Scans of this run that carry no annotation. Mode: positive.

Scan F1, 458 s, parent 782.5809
big peaks (over 50%): 184.0762; 782.5804
mid-size peaks (10 to 50%): 86.0983; 125.0019
small peaks (up to 10%): 60.0825

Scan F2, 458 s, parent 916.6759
big peaks (over 50%): 414.3059; 450.3275; 899.6470
mid-size peaks (10 to 50%): 76.0411; 158.0834; 201.1667; 215.1832; 321.2624; 339.2734; 467.3550

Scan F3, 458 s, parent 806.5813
big peaks (over 50%): 184.0763; 806.5810
mid-size peaks (10 to 50%): 86.0984; 125.0020
small peaks (up to 10%): 60.0825; 71.0747

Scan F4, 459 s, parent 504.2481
big peaks (over 50%): 504.2479
mid-size peaks (10 to 50%): 422.2219; 466.2109; 468.2268; 486.2350
small peaks (up to 10%): 72.9390; 313.0924; 420.2054; 424.2380; 438.2204

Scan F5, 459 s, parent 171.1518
big peaks (over 50%): 89.0729; 97.0096; 148.0208; 171.1517
mid-size peaks (10 to 50%): 72.0462; 78.9989; 83.0874; 120.0257; 130.0100; 148.9793

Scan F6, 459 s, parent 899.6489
big peaks (over 50%): 414.3059; 450.3277
mid-size peaks (10 to 50%): 76.0411; 158.0837; 201.1669; 215.1823; 321.2621; 339.2732; 432.3171; 899.6556

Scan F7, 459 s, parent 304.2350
big peaks (over 50%): 287.2080
mid-size peaks (10 to 50%): 61.0124; 69.0717; 83.0874; 191.1821; 209.1933; 304.2349
small peaks (up to 10%): 55.0559; 57.0716; 135.1188

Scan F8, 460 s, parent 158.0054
big peaks (over 50%): 125.0046
mid-size peaks (10 to 50%): 78.9989; 97.0096; 106.9939; 148.0207
small peaks (up to 10%): 120.0256; 130.0100

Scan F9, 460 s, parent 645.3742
big peaks (over 50%): 155.1203
mid-size peaks (10 to 50%): 120.0828; 183.1156; 463.2658; 645.3743
small peaks (up to 10%): 250.1624; 627.3626

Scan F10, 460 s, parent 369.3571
big peaks (over 50%): 369.3568
mid-size peaks (10 to 50%): 81.0718; 85.0303; 95.0875; 105.0718; 109.1032; 135.1189; 147.1190; 161.1349
small peaks (up to 10%): 69.0717

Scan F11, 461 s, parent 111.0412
big peaks (over 50%): 88.0061; 97.0115
mid-size peaks (10 to 50%): 87.0060; 99.0154
small peaks (up to 10%): 96.0114; 100.0134; 106.0167

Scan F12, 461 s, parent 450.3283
big peaks (over 50%): 414.3059; 432.3168
mid-size peaks (10 to 50%): 76.0412; 81.0717; 107.0877; 133.1033; 201.1669; 321.2625; 339.2732; 450.3269

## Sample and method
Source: Homo sapiens
Study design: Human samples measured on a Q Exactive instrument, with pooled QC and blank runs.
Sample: method: Q Exactive
Project: data grenoble-08-06-2020-blabla
